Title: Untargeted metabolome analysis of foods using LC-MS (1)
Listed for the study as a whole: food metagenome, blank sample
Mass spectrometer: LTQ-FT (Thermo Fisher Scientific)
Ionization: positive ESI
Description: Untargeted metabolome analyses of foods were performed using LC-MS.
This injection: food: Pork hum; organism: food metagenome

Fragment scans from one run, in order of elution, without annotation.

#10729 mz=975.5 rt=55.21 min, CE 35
327.4,37.50% 385.3,16.92% 419.6,15.91% 421.8,77.10% 533.8,39.67% 597.8,17.63% 615.1,41.72% 633.7,49.56% 651.8,100.00% 813.1,82.81% 813.9,49.88% 860.0,25.56% 886.7,45.26%

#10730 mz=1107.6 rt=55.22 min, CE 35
451.0,20.51% 585.3,23.30% 637.5,29.37% 652.5,23.88% 722.8,10.66% 1052.6,100.00%

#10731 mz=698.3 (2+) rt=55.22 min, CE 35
183.9,30.27% 599.5,20.32% 803.8,100.00% 1019.2,74.46% 1099.1,17.94% 1240.0,27.08%

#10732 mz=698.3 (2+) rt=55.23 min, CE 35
306.4,9.30% 316.5,29.05% 423.8,18.01% 439.7,19.37% 456.5,5.48% 497.4,50.98% 522.6,17.88% 534.8,25.00% 622.3,45.58% 638.4,49.56% 654.3,51.61% 666.1,49.24% 673.0,65.97% 680.6,21.78% 690.1,100.00% 832.6,29.83% 840.2,40.99% 842.7,7.61% 868.6,4.86% 951.3,22.27% 974.6,12.67% 1066.3,16.08%

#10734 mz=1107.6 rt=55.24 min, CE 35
320.4,44.80% 876.6,12.07% 918.7,8.47% 923.6,100.00% 925.0,46.07% 1050.5,26.51% 1065.5,27.83% 1080.6,55.52%

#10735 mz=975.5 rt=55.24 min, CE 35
405.2,31.15% 421.6,4.28% 439.4,25.12% 455.4,14.36% 457.5,80.47% 500.6,15.83% 521.4,9.43% 575.3,7.31% 597.3,35.52% 614.9,50.63% 615.5,66.26% 632.9,5.79% 651.2,55.27% 844.4,100.00% 845.6,20.07% 858.4,64.75% 902.0,29.59% 933.0,38.09% 956.8,23.72%

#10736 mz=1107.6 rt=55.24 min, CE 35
633.1,27.37% 651.5,5.20% 880.6,5.64% 919.0,3.47% 943.2,18.13% 968.2,100.00% 984.6,25.85% 1010.9,7.21% 1086.3,55.66%

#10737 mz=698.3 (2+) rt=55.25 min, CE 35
311.2,40.75% 320.3,43.16% 359.7,36.82% 384.3,13.18% 395.4,28.15% 403.2,16.65% 511.3,28.74% 514.2,19.48% 521.5,15.81% 527.5,23.16% 537.5,37.21% 566.8,22.45% 654.7,16.37% 661.3,100.00% 680.2,59.52% 755.1,22.09% 756.1,31.32% 810.0,33.76% 959.5,19.46% 997.8,47.05% 1087.6,32.13%

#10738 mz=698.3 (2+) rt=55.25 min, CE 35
342.5,34.94% 369.4,71.48% 457.2,57.81% 500.4,21.11% 566.7,15.36% 582.2,58.89% 638.0,86.87% 772.7,100.00% 830.5,67.97% 1221.5,75.34%

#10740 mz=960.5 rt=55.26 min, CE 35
488.2,39.45% 492.4,16.55% 515.7,8.53% 698.3,10.05% 738.3,6.48% 795.3,45.83% 819.1,7.20% 849.5,8.05% 910.5,47.34% 935.3,100.00% 941.8,27.22% 943.8,28.22% 951.2,42.94%

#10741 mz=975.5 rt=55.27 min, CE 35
312.2,6.41% 365.1,5.89% 382.4,15.82% 421.3,61.87% 424.3,9.45% 439.1,47.53% 440.0,8.14% 457.3,34.03% 522.8,6.38% 539.6,6.63% 553.1,10.26% 579.5,9.50% 597.0,27.49% 602.8,25.10% 615.4,100.00% 633.0,46.31% 795.2,5.57% 813.3,58.59% 860.5,9.00% 936.9,13.23% 943.4,35.01% 958.1,7.92%

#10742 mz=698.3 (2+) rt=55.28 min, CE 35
433.2,16.77% 527.2,83.20% 560.5,8.67% 566.9,4.78% 576.1,34.55% 599.2,16.04% 649.4,42.53% 654.7,19.07% 661.9,22.14% 680.9,8.12% 682.5,28.83% 815.6,63.96% 917.3,100.00% 995.5,43.21% 1077.6,9.23% 1079.0,11.46% 1192.6,16.27% 1240.6,6.45% 1281.8,11.44% 1287.8,16.78%

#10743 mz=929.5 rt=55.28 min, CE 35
405.3,4.36% 423.4,100.00% 426.8,5.31% 441.4,35.57% 501.2,7.09% 507.4,8.96% 518.2,22.23% 519.3,6.90% 555.4,17.48% 573.1,12.13% 579.4,5.62% 581.1,33.11% 581.7,28.47% 599.5,47.36% 704.8,5.47% 713.4,6.42% 731.3,18.82% 747.6,8.53% 775.2,77.83% 891.1,3.11% 917.7,22.58%

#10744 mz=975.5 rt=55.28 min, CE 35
337.8,13.73% 402.1,34.18% 437.4,14.88% 496.0,10.57% 616.4,19.45% 869.1,40.36% 895.7,18.13% 942.7,100.00%

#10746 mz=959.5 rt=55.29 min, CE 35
288.1,18.48% 293.5,17.49% 457.2,18.42% 466.9,57.42% 501.4,20.53% 579.4,42.85% 580.5,46.41% 615.8,36.47% 634.2,100.00% 746.9,77.15% 753.3,23.75% 813.5,48.51% 849.4,14.71% 909.9,88.04% 924.1,58.01% 946.3,21.64%

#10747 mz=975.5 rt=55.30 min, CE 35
277.2,13.51% 421.2,37.87% 439.1,9.75% 441.2,7.84% 445.5,10.81% 457.4,60.84% 466.4,8.09% 580.4,28.98% 597.5,41.72% 598.4,14.29% 615.4,100.00% 616.5,50.54% 633.1,9.84% 706.6,20.47% 727.2,8.29% 728.3,9.52% 813.2,48.36% 814.2,44.73% 841.0,34.01% 857.4,38.77% 925.8,31.45% 927.1,22.38%

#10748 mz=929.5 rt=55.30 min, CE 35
329.4,8.36% 423.4,100.00% 441.4,17.71% 519.6,19.17% 555.4,16.08% 573.1,24.27% 581.3,53.91% 599.2,39.87% 599.8,8.70% 695.6,9.27% 713.4,9.58% 731.1,10.49% 771.3,15.50% 799.0,4.31% 911.3,4.51%

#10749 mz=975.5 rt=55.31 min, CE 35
439.5,28.27% 440.3,29.00% 568.4,61.28% 583.4,14.16% 588.0,10.00% 597.5,38.67% 616.4,27.61% 633.9,29.08% 667.4,19.52% 758.4,49.12% 799.7,93.12% 801.4,32.35% 861.8,24.48% 894.6,27.64% 942.6,58.20% 949.8,30.15% 955.1,43.90% 959.5,100.00%

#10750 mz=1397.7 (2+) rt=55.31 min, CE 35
1825.2,14.29% 1844.7,10.22% 1918.0,42.94% 1930.2,33.52% 1937.1,26.76% 1943.2,60.25% 1956.4,100.00% 1965.9,12.27% 1970.5,52.69% 1973.0,9.44% 1976.2,9.02% 1985.1,20.78% 1986.6,14.61% 1988.3,20.21% 1989.2,20.86% 1990.2,10.00% 1991.8,16.65% 1993.2,64.45% 1994.4,18.27% 1996.4,26.12% 1998.5,83.59% 1999.3,9.30%

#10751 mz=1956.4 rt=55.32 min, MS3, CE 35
1629.5,9.76% 1797.8,13.66% 1808.7,9.59% 1823.4,17.11% 1860.7,12.63% 1870.2,8.30% 1882.9,30.13% 1886.6,16.92% 1893.3,100.00% 1907.2,8.45% 1914.0,41.75% 1916.2,11.99% 1921.1,11.96% 1923.4,11.61% 1925.0,14.16% 1927.2,28.00% 1928.2,7.61% 1930.1,47.24% 1947.5,8.40% 1949.0,95.65% 1952.2,15.23% 1954.3,16.96%

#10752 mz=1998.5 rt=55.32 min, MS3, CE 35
1877.7,14.44% 1885.9,12.20% 1913.3,8.25% 1919.3,21.04% 1927.8,9.55% 1935.0,8.29% 1949.5,25.27% 1957.8,12.71% 1960.8,8.77% 1968.8,37.04% 1976.9,15.69% 1978.6,13.82% 1979.4,100.00% 1981.1,8.01% 1983.3,10.64% 1986.5,36.69% 1987.2,8.36% 1988.8,56.35% 1991.1,25.63% 1994.2,32.37% 1996.0,18.68% 1998.1,61.62%

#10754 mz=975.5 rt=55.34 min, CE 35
264.3,14.71% 322.4,20.41% 324.3,19.80% 327.4,17.13% 367.1,14.62% 410.5,13.07% 428.4,11.43% 440.2,42.04% 517.6,26.49% 575.6,13.90% 615.2,59.81% 616.1,100.00% 632.9,18.27% 634.0,17.59% 814.3,20.04%

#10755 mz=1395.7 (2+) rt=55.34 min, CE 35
1874.0,12.92% 1876.9,38.67% 1917.0,21.04% 1917.6,14.81% 1921.8,33.86% 1935.2,44.26% 1937.9,29.20% 1946.3,25.88% 1953.8,63.57% 1967.8,26.61% 1974.3,26.93% 1975.2,46.83% 1977.3,33.47% 1978.0,49.98% 1978.7,31.81% 1981.8,76.56% 1986.3,13.87% 1990.7,33.91% 1991.8,50.49% 1993.4,69.14% 1994.2,100.00% 1999.0,28.30%

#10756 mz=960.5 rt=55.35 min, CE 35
329.2,15.89% 440.6,30.71% 546.5,19.02% 598.8,10.25% 635.2,35.94% 657.0,13.46% 784.3,32.62% 856.4,78.61% 908.1,85.45% 942.5,6.37% 944.9,100.00%

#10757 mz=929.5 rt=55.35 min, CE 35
275.1,8.85% 275.9,18.24% 365.3,4.63% 423.3,74.46% 439.4,12.12% 440.2,4.40% 441.2,4.44% 450.7,3.81% 465.6,7.15% 497.4,10.10% 555.2,5.67% 573.2,39.72% 581.4,100.00% 599.3,49.90% 623.4,15.00% 731.6,28.98% 748.0,5.76% 794.4,5.88% 813.1,12.50% 903.3,32.50% 911.1,27.61%

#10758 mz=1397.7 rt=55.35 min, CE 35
617.1,16.96% 734.5,11.52% 957.8,70.46% 1069.5,28.39% 1200.1,100.00% 1331.4,65.53% 1336.8,8.56%

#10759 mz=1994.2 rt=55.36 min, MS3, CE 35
1879.6,5.61% 1902.6,17.68% 1933.0,33.28% 1936.7,27.81% 1948.0,5.54% 1951.7,6.10% 1952.5,22.52% 1955.8,17.20% 1957.2,15.82% 1959.0,9.32% 1960.1,20.83% 1964.1,38.04% 1967.9,8.17% 1970.5,7.20% 1972.6,12.71% 1975.4,7.89% 1978.2,7.66% 1981.8,100.00% 1986.0,8.05% 1987.9,14.36% 1991.5,31.47% 1994.3,56.10%

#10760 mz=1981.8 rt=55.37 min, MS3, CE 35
1761.1,67.48% 1788.6,13.61% 1839.7,16.89% 1878.5,12.73% 1880.6,15.37% 1887.7,13.50% 1908.0,22.80% 1909.3,33.76% 1912.5,22.29% 1921.6,24.90% 1925.5,25.81% 1929.7,13.28% 1931.4,58.98% 1933.5,14.62% 1956.4,41.55% 1961.1,16.70% 1964.2,22.00% 1968.0,26.34% 1969.0,100.00% 1974.6,16.83% 1975.6,42.11% 1978.2,67.58%

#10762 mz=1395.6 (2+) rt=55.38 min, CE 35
1841.0,9.99% 1844.9,65.72% 1913.3,9.75% 1914.6,16.19% 1918.3,16.82% 1938.8,8.91% 1949.6,17.30% 1959.4,30.81% 1961.9,25.42% 1968.1,100.00% 1969.8,16.35% 1972.4,51.76% 1979.1,17.47% 1981.3,30.81% 1984.6,9.22% 1986.6,58.25% 1990.8,15.71% 1991.6,16.05% 1993.8,24.00% 1995.2,40.75% 1998.5,7.12% 1999.1,32.10%

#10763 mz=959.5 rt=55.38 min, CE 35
343.4,23.08% 480.0,20.51% 549.6,15.34% 588.9,10.75% 599.2,10.03% 616.9,51.66% 653.1,17.19% 719.2,44.95% 737.7,58.15% 755.3,27.39% 797.0,94.63% 813.0,37.79% 818.7,36.45% 852.7,13.10% 853.8,15.67% 865.5,29.20% 885.1,11.00% 922.7,44.26% 941.4,100.00% 942.5,51.37%

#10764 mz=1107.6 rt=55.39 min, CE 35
363.0,100.00% 398.3,37.84% 477.7,47.39% 539.5,22.14% 585.8,22.24% 1008.1,53.37% 1066.0,28.88%

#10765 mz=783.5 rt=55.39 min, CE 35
293.2,32.45% 381.2,22.68% 421.4,100.00% 457.2,54.69% 459.2,19.27% 475.3,42.65% 492.4,51.95% 498.6,9.52% 596.3,26.81% 641.5,10.34% 685.1,8.44% 686.5,35.03% 725.2,34.62% 729.4,13.43% 732.8,53.22% 737.5,27.51% 745.3,19.48% 747.7,18.35% 750.0,44.14% 759.7,15.66% 764.6,36.89% 765.5,57.42%

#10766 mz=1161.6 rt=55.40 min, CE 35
643.1,16.94% 1072.8,100.00%

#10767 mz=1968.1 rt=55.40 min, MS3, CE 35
1823.0,12.15% 1838.4,6.49% 1849.8,23.12% 1860.0,44.38% 1879.6,7.17% 1892.8,14.36% 1893.4,6.77% 1895.7,35.57% 1908.5,9.70% 1921.1,10.20% 1923.4,14.33% 1925.7,9.65% 1934.5,91.89% 1935.4,32.54% 1940.8,100.00% 1942.3,49.98% 1949.7,9.15% 1951.6,10.28% 1954.2,92.38% 1959.2,12.20% 1963.5,10.64% 1968.3,6.57%

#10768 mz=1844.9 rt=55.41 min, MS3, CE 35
1243.2,18.15% 1485.6,10.91% 1651.5,51.32% 1719.7,5.53% 1734.4,6.15% 1756.1,5.99% 1767.7,6.49% 1770.7,4.83% 1774.8,7.29% 1776.1,11.96% 1778.3,48.85% 1781.8,5.57% 1788.0,14.39% 1792.5,15.54% 1794.4,12.40% 1799.2,32.84% 1814.9,5.81% 1823.6,17.47% 1825.0,47.09% 1826.5,16.33% 1838.3,25.98% 1839.8,100.00%

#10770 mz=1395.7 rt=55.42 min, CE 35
732.6,50.98% 785.6,40.01% 1103.5,23.74% 1207.9,100.00% 1218.9,15.45% 1236.3,6.72% 1307.4,9.53%

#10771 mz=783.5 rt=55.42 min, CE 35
253.7,39.84% 312.9,8.64% 419.4,27.17% 462.5,8.92% 594.3,6.22% 602.4,16.77% 615.1,72.46% 623.5,88.72% 757.0,100.00%

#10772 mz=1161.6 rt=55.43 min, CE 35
399.4,6.17% 422.2,13.67% 476.4,36.30% 505.2,9.34% 923.2,6.15% 1109.4,26.83% 1118.2,100.00%

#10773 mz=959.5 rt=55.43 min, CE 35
387.2,53.66% 439.2,100.00% 599.5,72.02% 759.5,19.67% 765.6,24.27% 797.9,37.30%

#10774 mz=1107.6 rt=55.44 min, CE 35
445.5,61.43% 474.0,84.03% 604.5,44.85% 733.5,68.31% 823.9,63.96% 930.6,48.46% 990.3,100.00%

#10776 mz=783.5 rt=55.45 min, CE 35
280.8,7.45% 406.4,14.31% 415.5,19.57% 421.5,32.98% 457.5,100.00% 480.4,6.43% 538.0,81.01% 590.2,17.27% 615.2,18.24% 631.3,28.49% 634.5,15.56% 683.2,52.39% 702.1,33.94% 717.9,28.78% 724.7,76.46% 734.5,37.13% 746.4,28.66% 747.6,59.08% 749.7,15.55% 764.9,15.25%

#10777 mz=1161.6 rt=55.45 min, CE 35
354.0,78.91% 613.4,100.00%

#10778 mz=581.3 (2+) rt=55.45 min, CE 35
245.2,6.09% 293.4,8.28% 294.3,4.66% 334.5,10.85% 419.1,100.00% 431.4,4.22% 449.6,4.45% 463.3,14.04% 482.3,7.09% 494.4,11.30% 500.2,20.04% 536.5,8.43% 553.7,7.86% 562.6,10.71% 563.3,8.47% 564.6,4.01% 571.4,13.28% 572.1,8.70% 681.7,10.41% 769.7,27.03% 796.7,21.37% 997.0,10.44%

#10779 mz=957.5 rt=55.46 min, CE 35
349.6,9.97% 363.7,26.34% 723.4,46.22% 813.7,65.38% 915.2,14.88% 937.0,100.00% 941.5,37.62%

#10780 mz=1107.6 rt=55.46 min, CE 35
562.9,58.89% 570.8,53.71% 582.5,59.91% 716.3,10.11% 732.8,17.75% 912.1,100.00% 947.8,33.57% 1077.6,21.28% 1087.3,89.31%

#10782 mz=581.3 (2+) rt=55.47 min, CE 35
395.5,13.83% 405.4,100.00% 419.2,92.87% 420.6,25.90% 488.4,51.51% 539.2,14.01% 544.2,16.81% 563.6,24.07% 754.6,82.28% 851.5,56.20% 888.3,9.57% 897.0,28.83%

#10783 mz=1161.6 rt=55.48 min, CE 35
343.0,19.48% 605.2,84.52% 837.4,22.61% 901.7,22.62% 936.2,13.21% 940.7,49.15% 975.9,100.00% 1004.3,14.66%

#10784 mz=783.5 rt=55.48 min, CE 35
412.7,100.00% 439.4,22.91% 457.4,18.98% 616.5,15.59% 770.5,48.80%

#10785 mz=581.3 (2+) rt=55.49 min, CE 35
298.5,18.05% 357.3,20.50% 419.2,67.82% 449.5,20.95% 499.3,31.03% 510.4,19.27% 525.5,21.86% 546.3,14.90% 559.8,35.01% 563.2,100.00% 564.3,23.29% 565.2,16.13% 572.2,32.57% 665.0,42.85% 674.0,36.79% 680.5,21.03% 694.7,14.84% 700.6,22.66% 721.7,25.85% 743.5,28.59% 806.1,25.54% 966.6,29.00%

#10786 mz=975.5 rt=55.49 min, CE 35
379.5,40.55% 456.9,86.38% 720.5,38.55% 777.3,100.00% 886.7,74.95% 965.7,12.02%

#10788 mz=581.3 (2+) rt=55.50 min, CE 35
201.4,43.04% 235.2,14.45% 317.1,17.27% 318.2,22.31% 389.5,36.11% 419.2,63.33% 439.0,14.16% 484.5,21.35% 505.9,33.45% 512.1,15.45% 520.5,58.69% 537.1,44.17% 545.6,57.62% 554.4,20.68% 561.9,39.55% 563.3,57.08% 568.6,100.00% 643.4,17.07% 757.4,27.51% 903.2,40.14% 995.8,36.74% 999.0,18.98%

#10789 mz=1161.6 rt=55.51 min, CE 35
578.6,27.15% 604.3,88.72% 724.3,25.29% 735.8,22.05% 752.6,46.07% 761.6,58.35% 808.6,58.54% 836.9,52.20% 883.2,16.20% 949.1,56.01% 968.8,100.00% 1118.6,49.27% 1140.8,76.12%

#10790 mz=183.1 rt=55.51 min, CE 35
128.9,8.50% 146.9,46.46% 164.9,100.00%

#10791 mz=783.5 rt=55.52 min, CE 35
412.3,47.44% 458.3,15.98% 491.6,54.44% 519.7,15.69% 615.7,22.90% 709.1,100.00% 753.1,88.04%

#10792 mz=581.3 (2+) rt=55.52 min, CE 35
379.0,15.39% 399.1,15.53% 419.2,100.00% 420.3,16.22% 450.5,11.24% 457.7,13.92% 463.2,20.19% 486.2,26.07% 499.3,15.80% 501.8,26.39% 538.5,13.35% 561.4,11.55% 563.3,19.52% 564.2,52.73% 649.3,19.03% 658.6,21.13% 685.1,27.37% 687.8,25.81% 713.7,17.76% 798.2,30.59% 968.3,14.75% 977.6,12.47%

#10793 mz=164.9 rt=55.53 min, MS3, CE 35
128.8,23.29% 141.4,5.35% 147.0,100.00%

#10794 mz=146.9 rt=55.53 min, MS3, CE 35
68.9,100.00% 86.6,12.23% 111.1,7.30% 129.0,28.15%

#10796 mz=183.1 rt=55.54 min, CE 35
129.0,12.61% 146.9,43.58% 164.9,100.00%

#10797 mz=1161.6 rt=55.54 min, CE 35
897.8,38.75% 969.9,21.59% 1081.3,79.00% 1082.3,15.54% 1086.8,100.00% 1097.5,15.73% 1103.2,44.95% 1118.5,40.92% 1144.8,71.73%

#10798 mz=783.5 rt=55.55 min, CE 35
376.9,68.41% 404.5,48.61% 439.6,42.41% 458.6,33.54% 572.4,20.53% 601.2,57.91% 616.3,73.05% 636.7,43.55% 693.4,21.91% 697.2,22.16% 709.6,32.76% 731.3,75.05% 739.6,36.38% 748.6,29.83% 761.8,37.77% 767.5,100.00% 775.4,37.33%
